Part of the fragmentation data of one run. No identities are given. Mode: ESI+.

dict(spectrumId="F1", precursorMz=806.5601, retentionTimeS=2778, msms=[(183.9867,100),(184.9835,21),(186.0076,9),(341.3730,4),(370.1561,17),(588.3379,28),(599.6438,4),(621.6262,20),(665.5648,41),(719.5885,9),(788.5748,11)])

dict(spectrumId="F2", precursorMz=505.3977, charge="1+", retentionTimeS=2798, msms=[(167.9452,8),(168.8873,18),(232.9803,8),(279.2976,6),(283.2950,6),(299.1758,11),(343.2425,7),(350.7982,6),(443.1226,16),(459.3189,7),(460.4127,100),(473.4395,64),(487.4580,86),(488.3478,34),(499.0800,21)])

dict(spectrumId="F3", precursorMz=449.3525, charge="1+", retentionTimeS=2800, msms=[(85.1203,15),(141.0618,56),(142.0579,37),(143.1587,17),(149.0005,8),(150.0289,5),(289.1035,38),(290.1560,100),(291.2087,92),(308.0960,9),(309.1698,13),(431.5258,21),(432.5033,7)])

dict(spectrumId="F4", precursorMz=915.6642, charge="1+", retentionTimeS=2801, msms=[(286.9197,5),(288.1331,4),(469.2899,100),(565.3943,5),(605.1165,5),(627.6116,13),(629.2307,6),(633.4286,8),(655.5865,4),(730.4420,8),(731.7268,7),(769.6763,7),(770.4524,12),(828.5328,7),(829.4857,18),(830.6012,5),(870.3335,5)])

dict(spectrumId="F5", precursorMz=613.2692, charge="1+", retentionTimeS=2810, msms=[(239.1671,39),(339.9738,18),(595.6287,13),(596.2531,100)])

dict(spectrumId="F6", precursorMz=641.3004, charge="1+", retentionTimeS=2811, msms=[(256.2653,18),(283.0276,100),(341.7141,39),(344.7755,22),(350.3572,25),(357.2911,21),(369.3609,53),(386.3264,26),(409.3604,37),(440.4371,51),(453.4763,89),(468.5371,65),(487.5560,42),(535.6517,22),(566.6144,20),(567.3947,45),(580.5345,16),(582.6331,43),(595.7759,19),(605.5305,46),(623.7371,28),(624.5676,52)])

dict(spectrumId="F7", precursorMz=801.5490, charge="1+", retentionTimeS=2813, msms=[(219.2274,13),(416.2605,12),(445.3133,26),(447.4889,15),(473.3209,21),(483.3864,12),(517.2836,19),(521.0413,14),(588.9244,18),(602.4269,30),(625.6780,18),(646.3524,17),(703.6694,31),(727.6001,30),(741.3928,19),(742.5031,33),(743.5325,20),(751.4729,34),(755.1614,12),(758.7106,42),(759.6598,80),(783.7086,100)])

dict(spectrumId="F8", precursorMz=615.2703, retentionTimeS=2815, msms=[(239.1914,25),(240.2070,7),(241.2483,8),(341.9765,10),(570.2888,12),(597.0732,8),(598.2370,100)])

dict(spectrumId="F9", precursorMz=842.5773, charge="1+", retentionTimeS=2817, msms=[(119.0859,5),(184.0726,32),(198.9736,100),(199.9772,7),(207.9967,6),(216.9846,5),(339.2888,24),(463.2179,6),(509.2073,5),(510.2119,5),(514.2457,4),(537.2600,4),(560.2390,5),(625.5184,19)])

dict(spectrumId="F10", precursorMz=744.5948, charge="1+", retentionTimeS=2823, msms=[(93.9212,16),(95.1342,17),(146.9811,27),(166.8359,15),(184.0727,48),(212.0728,14),(264.2673,24),(265.9322,15),(286.9888,14),(364.4169,15),(560.4998,32),(561.5037,100),(603.5311,29),(609.8862,14),(685.4924,30),(742.2798,17)])

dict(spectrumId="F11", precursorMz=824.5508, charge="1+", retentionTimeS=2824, msms=[(184.1099,65),(204.2019,16),(342.3793,30),(370.2154,17),(392.2004,100),(478.3635,67),(504.1749,24),(540.5326,14),(567.5759,83),(605.3171,38),(661.5205,30),(683.5049,82),(739.6851,40),(755.3859,37),(765.4819,64),(766.4642,38)])

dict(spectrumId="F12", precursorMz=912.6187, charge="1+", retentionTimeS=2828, msms=[(96.9876,40),(187.2385,44),(196.2213,39),(198.9848,49),(272.8194,42),(286.8077,50),(366.2256,44),(392.3888,45),(415.3095,47),(550.6116,43),(666.1936,71),(729.3848,100),(815.8664,51)])

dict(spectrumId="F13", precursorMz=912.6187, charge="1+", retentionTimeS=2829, msms=[(577.6907,24),(584.0417,9),(649.6304,13),(652.6966,42),(679.6387,9),(684.9514,25),(699.2415,9),(704.7976,10),(726.5669,9),(727.6338,100),(729.3384,27),(751.2849,11),(784.8007,10),(825.6464,9),(827.5547,22),(853.4259,55),(854.8079,12),(855.7173,9),(867.4932,11),(877.5461,10),(894.6080,24),(895.6562,14)])

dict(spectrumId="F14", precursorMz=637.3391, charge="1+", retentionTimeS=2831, msms=[(353.2465,4),(367.2171,12),(375.1084,37),(376.1314,5),(431.1630,100),(432.1664,22),(581.2706,23)])

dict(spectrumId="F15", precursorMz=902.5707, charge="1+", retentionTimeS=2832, msms=[(284.3018,11),(508.1248,6),(534.3002,11),(579.1278,7),(620.4128,7),(642.6127,7),(717.4482,63),(718.3335,14),(732.7714,9),(735.5436,7),(804.6323,24),(815.5242,100),(816.6080,10),(822.4569,8),(843.5729,15),(866.4869,10),(867.7141,12),(868.7725,12),(872.8011,13),(876.7996,6),(884.6562,25),(885.7228,39)])

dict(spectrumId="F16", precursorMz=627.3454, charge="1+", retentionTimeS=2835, msms=[(142.0637,7),(201.1325,6),(260.8670,4),(268.2190,5),(269.2716,8),(319.2661,4),(325.2195,5),(339.4143,40),(340.2565,41),(341.3237,100),(342.3189,47),(343.2644,30),(345.3180,12),(362.2184,6),(609.5259,4),(610.7057,4),(623.9545,5)])

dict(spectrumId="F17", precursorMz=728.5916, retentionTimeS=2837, msms=[(184.0731,14),(252.2681,18),(253.2716,14),(254.2743,5),(264.2681,95),(265.2714,100),(266.2744,32),(282.2789,9),(283.2818,8),(301.2918,4),(535.5231,5),(536.5306,10),(546.5242,7),(547.5271,16),(548.5300,43),(549.5421,5),(550.5463,11),(566.5400,9)])

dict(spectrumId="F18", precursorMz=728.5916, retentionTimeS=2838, msms=[(265.2208,5),(536.5837,5),(546.5967,20),(547.5863,44),(548.5770,100),(549.6447,7),(550.6870,9),(564.6289,8),(565.6050,22),(566.6020,50)])

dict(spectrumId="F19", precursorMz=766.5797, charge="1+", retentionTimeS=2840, msms=[(267.2027,4),(341.3048,9),(625.5611,100)])

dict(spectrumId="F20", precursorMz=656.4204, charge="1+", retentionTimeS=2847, msms=[(443.1767,5),(499.2386,100),(555.3016,66),(611.3641,14)])

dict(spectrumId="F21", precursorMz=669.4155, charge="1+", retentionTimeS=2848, msms=[(277.0536,31),(341.1684,100),(509.2753,38),(572.4823,19),(592.5204,14),(609.2655,72),(627.5565,28),(650.5913,48)])

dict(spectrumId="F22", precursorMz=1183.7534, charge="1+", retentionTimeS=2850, msms=[(245.2720,26),(328.2046,17),(415.2130,14),(435.2842,36),(513.3776,33),(554.2749,22),(569.3251,26),(639.0011,14),(681.5658,20),(745.5554,14),(836.9666,46),(900.5603,18),(915.2701,20),(949.7241,37),(1026.5592,22),(1101.6637,23),(1109.6595,34),(1122.4817,69),(1124.6906,18),(1165.7289,100),(1166.8148,66),(1167.5835,28)])

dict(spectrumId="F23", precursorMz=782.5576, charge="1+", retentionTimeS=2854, msms=[(183.9716,100),(184.9528,30),(186.0025,11),(641.5203,5),(723.5813,4)])

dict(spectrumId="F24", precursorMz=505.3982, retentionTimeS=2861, msms=[(151.0283,4),(182.0906,13),(193.0242,5),(227.1214,10),(235.2271,15),(281.1652,11),(407.3391,11),(417.4567,11),(445.4772,13),(447.4985,7),(462.5581,32),(467.5435,12),(487.4171,100),(489.1457,8)])

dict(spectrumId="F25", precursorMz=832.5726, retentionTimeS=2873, msms=[(183.9756,100),(185.0261,23),(185.9866,8),(207.8506,6),(625.5547,5),(647.5801,22),(745.5846,14)])

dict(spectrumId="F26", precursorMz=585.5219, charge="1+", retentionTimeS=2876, msms=[(131.0724,6),(133.0163,5),(145.0688,6),(157.1594,6),(171.1240,11),(185.0787,8),(187.1376,7),(189.1087,8),(199.1327,7),(201.1345,6),(203.0806,35),(213.0258,5),(225.1897,13),(263.2589,6),(269.1787,100),(271.2578,15),(281.2028,23),(287.2348,25),(299.3293,11),(343.2821,8),(353.3461,13),(567.6201,12)])

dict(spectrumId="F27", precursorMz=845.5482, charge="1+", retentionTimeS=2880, msms=[(420.4633,12),(461.5243,54),(505.2068,21),(520.7086,21),(549.8094,11),(579.4410,10),(585.4856,11),(605.4507,11),(623.3580,22),(626.4734,17),(638.5778,9),(660.5780,100),(700.6022,15),(704.7769,50),(747.3082,9),(758.6406,29),(773.5261,11),(784.5264,13),(802.4805,55),(813.8274,14),(815.5267,14),(827.6321,44)])

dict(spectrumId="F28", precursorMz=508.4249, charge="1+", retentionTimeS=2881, msms=[(182.2196,6),(191.1840,14),(206.9448,15),(232.1224,5),(270.9559,7),(279.1579,5),(307.1870,7),(381.4454,6),(436.4514,10),(445.3981,20),(450.4744,17),(453.1029,47),(454.5208,10),(463.3835,100),(465.4446,6),(470.3944,6),(471.3251,4),(472.5475,9),(478.0438,14),(487.3832,10),(490.4438,50)])

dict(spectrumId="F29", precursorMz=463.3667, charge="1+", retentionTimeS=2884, msms=[(85.1198,5),(99.0901,6),(141.1818,5),(142.1500,10),(155.1117,9),(156.1838,6),(183.1769,5),(289.2635,10),(290.2896,21),(291.2615,18),(295.0937,5),(304.1797,8),(305.1659,21),(308.2751,5),(323.2638,7),(333.1168,8),(351.2088,14),(379.2686,8),(380.3482,7),(445.4279,24),(446.3897,43),(463.3600,100)])

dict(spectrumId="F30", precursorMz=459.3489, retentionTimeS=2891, msms=[(170.1136,8),(206.0286,20),(320.3651,5),(376.2564,52),(442.3151,100),(443.2855,12)])

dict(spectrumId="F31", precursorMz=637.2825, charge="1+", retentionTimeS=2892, msms=[(99.0262,4),(147.1167,2),(189.1632,1),(260.9742,1),(311.0864,1),(369.1644,1),(371.0463,16),(393.0670,2),(449.1307,19),(581.2367,1),(637.2869,100)])

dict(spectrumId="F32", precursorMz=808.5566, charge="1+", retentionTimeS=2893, msms=[(167.9791,5),(184.0728,100),(185.0765,12),(186.0776,7),(207.9972,17)])

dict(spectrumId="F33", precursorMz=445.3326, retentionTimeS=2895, msms=[(170.0652,8),(206.0244,22),(362.2548,54),(428.3176,100),(429.2531,9),(445.3364,53)])

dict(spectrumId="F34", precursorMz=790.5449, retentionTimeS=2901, msms=[(184.0453,14),(341.4188,17),(387.1465,14),(399.2918,19),(450.2681,12),(461.1883,14),(506.7752,14),(530.2239,13),(548.5513,83),(605.5764,43),(610.5175,66),(621.6348,40),(628.6129,20),(629.3054,14),(647.9041,13),(649.6027,93),(650.3623,22),(670.4415,12),(692.5701,25),(710.6431,100),(772.6317,62),(773.6760,26)])

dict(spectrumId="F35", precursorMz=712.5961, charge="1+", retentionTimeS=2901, msms=[(252.2680,12),(253.2714,11),(264.2680,99),(265.2713,100),(266.2744,27),(282.2786,11),(283.2818,11),(532.5364,4),(534.5496,4)])

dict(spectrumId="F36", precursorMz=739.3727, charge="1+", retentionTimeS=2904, msms=[(198.1050,22),(233.1262,24),(247.2801,70),(265.2903,50),(303.1216,17),(401.3471,23),(475.2597,72),(603.5558,100),(605.2927,17),(636.4075,19),(647.7573,25),(657.4065,19),(664.3000,25),(678.6396,17),(681.7139,38),(683.5320,21),(694.5952,34),(698.0935,28),(720.6464,35),(721.6860,86),(722.4717,58),(723.4558,31)])

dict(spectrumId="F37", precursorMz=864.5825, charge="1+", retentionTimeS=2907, msms=[(184.1090,95),(240.1473,10),(258.1300,86),(324.6685,11),(385.3887,18),(457.4716,12),(480.1285,21),(554.5082,14),(566.7371,11),(607.6333,100),(624.5327,13),(649.5884,14),(665.6663,11),(678.6530,11),(679.7144,27),(681.5236,23),(751.4088,14),(763.5930,53),(784.5223,93),(806.6759,42),(846.6354,28),(847.6987,10)])

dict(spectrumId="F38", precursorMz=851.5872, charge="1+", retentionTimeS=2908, msms=[(324.3033,30),(385.2713,19),(496.2876,7),(566.2925,29),(607.5541,100),(732.6785,9),(806.4526,30)])

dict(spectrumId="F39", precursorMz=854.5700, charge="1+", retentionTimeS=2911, msms=[(183.9466,13),(669.6158,1),(671.5430,2),(734.6403,1),(735.6708,1),(756.4564,1),(767.5580,10),(795.4277,14),(836.7834,3),(837.6689,1),(854.5596,100)])

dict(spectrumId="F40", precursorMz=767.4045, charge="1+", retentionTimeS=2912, msms=[(389.3688,17),(475.3505,15),(484.0285,14),(530.4249,13),(615.6859,38),(626.6653,100),(731.0269,8),(760.9734,18)])

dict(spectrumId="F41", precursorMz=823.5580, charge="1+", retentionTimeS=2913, msms=[(296.2077,35),(382.4466,27),(495.4901,39),(505.7704,58),(641.3466,47),(661.6264,28),(662.5527,44),(681.5043,41),(692.5712,45),(735.7332,77),(762.6292,29),(764.5703,50),(779.7373,30),(789.5111,49),(794.7284,100),(800.5231,33),(805.9674,65)])

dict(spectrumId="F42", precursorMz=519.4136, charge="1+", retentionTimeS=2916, msms=[(131.1582,7),(213.1530,12),(253.2502,9),(275.3421,10),(280.9913,18),(305.2079,11),(309.1841,8),(333.2299,11),(336.1867,7),(351.7653,7),(387.3434,7),(391.4308,10),(405.3346,13),(459.3595,13),(460.2975,7),(473.5285,25),(474.3278,94),(491.4635,11),(501.4413,100),(502.4023,13),(503.2647,12),(510.0271,15)])

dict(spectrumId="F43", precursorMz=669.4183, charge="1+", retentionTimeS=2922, msms=[(167.0218,85),(192.9516,100),(213.1747,57),(231.0281,48),(311.0468,40),(312.0277,35),(365.4507,46),(515.6563,99),(624.4017,90)])

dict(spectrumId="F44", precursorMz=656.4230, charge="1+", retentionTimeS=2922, msms=[(443.1764,5),(499.2386,100),(555.3016,69),(611.3641,16)])

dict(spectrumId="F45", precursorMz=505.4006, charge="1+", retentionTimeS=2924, msms=[(204.1564,11),(223.0876,24),(281.2867,52),(283.1428,22),(295.0834,37),(412.1060,41),(417.4327,10),(449.4141,36),(477.4305,100),(487.4395,57)])

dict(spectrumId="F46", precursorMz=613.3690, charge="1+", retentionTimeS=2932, msms=[(444.1796,10),(445.1821,13),(499.2384,5),(500.2423,47),(501.2450,100),(557.3075,19)])

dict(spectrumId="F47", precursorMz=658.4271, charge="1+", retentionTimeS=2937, msms=[(499.2383,9),(500.2422,62),(501.2451,100),(556.3051,28),(557.3076,90),(613.3695,24)])

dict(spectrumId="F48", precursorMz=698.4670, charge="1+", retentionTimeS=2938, msms=[(341.0799,5),(469.2864,9),(470.3744,14),(493.3398,5),(497.2077,4),(611.3421,100),(635.7285,7),(640.5399,5),(653.4145,78),(680.5543,11),(681.5300,17)])

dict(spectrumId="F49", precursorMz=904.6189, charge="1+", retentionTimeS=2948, msms=[(262.1859,8),(381.0687,10),(516.4510,5),(651.5228,14),(653.2568,14),(783.6428,6),(815.4229,6),(818.0603,4),(846.4606,100),(847.0787,6),(879.2202,9),(885.8163,4),(887.3138,6)])

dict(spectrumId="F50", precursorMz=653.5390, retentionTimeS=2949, msms=[(159.0126,9),(169.0908,10),(170.0946,8),(171.0113,12),(173.0509,8),(183.0309,10),(185.0147,10),(197.0706,11),(199.1401,9),(201.0619,9),(202.0669,9),(211.0974,9),(212.0715,9),(213.0996,9),(267.2392,10),(268.1800,12),(341.2590,61),(342.2703,100),(343.2550,49),(367.1861,11),(368.3077,20),(369.3061,13)])

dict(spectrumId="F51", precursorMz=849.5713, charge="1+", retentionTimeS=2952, msms=[(342.7467,6),(538.3408,9),(577.4829,9),(578.5972,24),(651.6309,21),(652.5421,22),(653.5581,17),(654.6078,100),(664.5668,21),(667.6622,36),(709.6384,8),(749.4462,5),(751.8412,7),(790.5594,12),(804.5686,18),(805.4510,6),(831.6749,9),(832.5811,5)])

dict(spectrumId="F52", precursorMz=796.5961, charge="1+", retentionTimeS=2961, msms=[(577.5109,18),(578.6574,27),(579.5701,100),(625.5661,9)])

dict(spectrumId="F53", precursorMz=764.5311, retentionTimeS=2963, msms=[(184.0729,100),(185.0765,7),(186.0773,4),(401.2690,4),(577.5215,8),(578.5195,11),(579.5243,62),(623.5015,15)])

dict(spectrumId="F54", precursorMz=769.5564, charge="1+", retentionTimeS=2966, msms=[(157.1599,14),(183.9837,100),(185.0757,30),(341.1968,6),(526.2648,17),(552.3925,7),(580.3868,22),(644.4874,15),(699.6262,4),(733.4451,8),(751.6942,16),(752.5505,5)])

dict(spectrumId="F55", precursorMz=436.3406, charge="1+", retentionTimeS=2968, msms=[(98.9841,100),(149.0226,15),(324.2312,9),(418.4260,4)])

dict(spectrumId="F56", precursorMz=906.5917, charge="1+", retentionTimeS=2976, msms=[(183.9722,100),(429.0608,7),(550.3649,7),(596.4475,6),(651.5966,12),(721.7332,7),(819.4915,5),(847.9413,6),(848.7098,33),(888.6875,4),(889.5961,6)])

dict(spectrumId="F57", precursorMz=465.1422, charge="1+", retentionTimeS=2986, msms=[(97.1008,7),(106.8652,5),(149.0446,17),(150.0436,7),(151.0422,6),(163.1791,5),(285.3503,5),(341.0015,9),(342.0183,11),(343.0157,22),(344.0144,36),(352.8166,5),(356.6866,5),(360.0283,19),(361.0251,39),(362.0256,100),(373.8332,5),(432.0862,36)])

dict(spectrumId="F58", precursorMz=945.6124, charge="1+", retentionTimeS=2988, msms=[(248.2563,4),(292.9147,5),(319.0381,7),(323.1398,4),(627.5782,20),(628.7264,4),(643.4105,6),(657.7163,5),(661.6375,6),(759.4878,14),(760.4667,100),(761.0720,6),(778.5634,13),(858.4473,34),(900.9963,6),(902.0039,7),(927.5999,15)])

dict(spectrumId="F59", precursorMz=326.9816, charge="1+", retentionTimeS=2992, msms=[(98.9839,1),(310.9623,1),(311.9580,1),(326.9836,100)])

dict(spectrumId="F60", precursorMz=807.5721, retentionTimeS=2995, msms=[(183.9993,100),(185.2000,20),(221.0116,5),(645.5543,6),(651.6577,8),(691.6217,6),(709.7377,23),(729.4110,5),(747.7944,12),(753.7405,5)])

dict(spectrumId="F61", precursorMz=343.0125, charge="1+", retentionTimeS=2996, msms=[(95.1022,2),(210.1913,2),(286.3575,2),(325.2945,2),(326.0587,10),(326.9657,37),(328.0446,6),(343.0084,100)])

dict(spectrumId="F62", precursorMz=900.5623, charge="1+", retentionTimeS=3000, msms=[(341.3718,10),(384.3654,7),(467.1611,7),(528.2883,12),(546.0393,8),(572.1285,30),(578.1583,9),(635.5068,9),(640.4714,29),(666.5927,8),(679.5360,8),(713.5275,7),(715.4929,100),(751.8406,10),(760.5812,35),(766.3196,7),(784.7831,9),(802.6115,34),(813.5875,52),(857.4564,13),(867.1012,8),(882.7280,9)])

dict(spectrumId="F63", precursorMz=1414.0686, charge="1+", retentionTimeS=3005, msms=[(706.5850,86),(707.5553,100),(708.5427,26),(720.5330,12),(721.5685,17),(722.5736,4),(890.6189,7)])

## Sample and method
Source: Mus musculus
Acquired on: LTQ Orbitrap Velos
Treatment: West Nile virus E218A mutant
Extract: MPLEx chloroform/methanol, lipid phase
Material: brain cortex
Time: 4 days
Strain: C57BL/6J
Method: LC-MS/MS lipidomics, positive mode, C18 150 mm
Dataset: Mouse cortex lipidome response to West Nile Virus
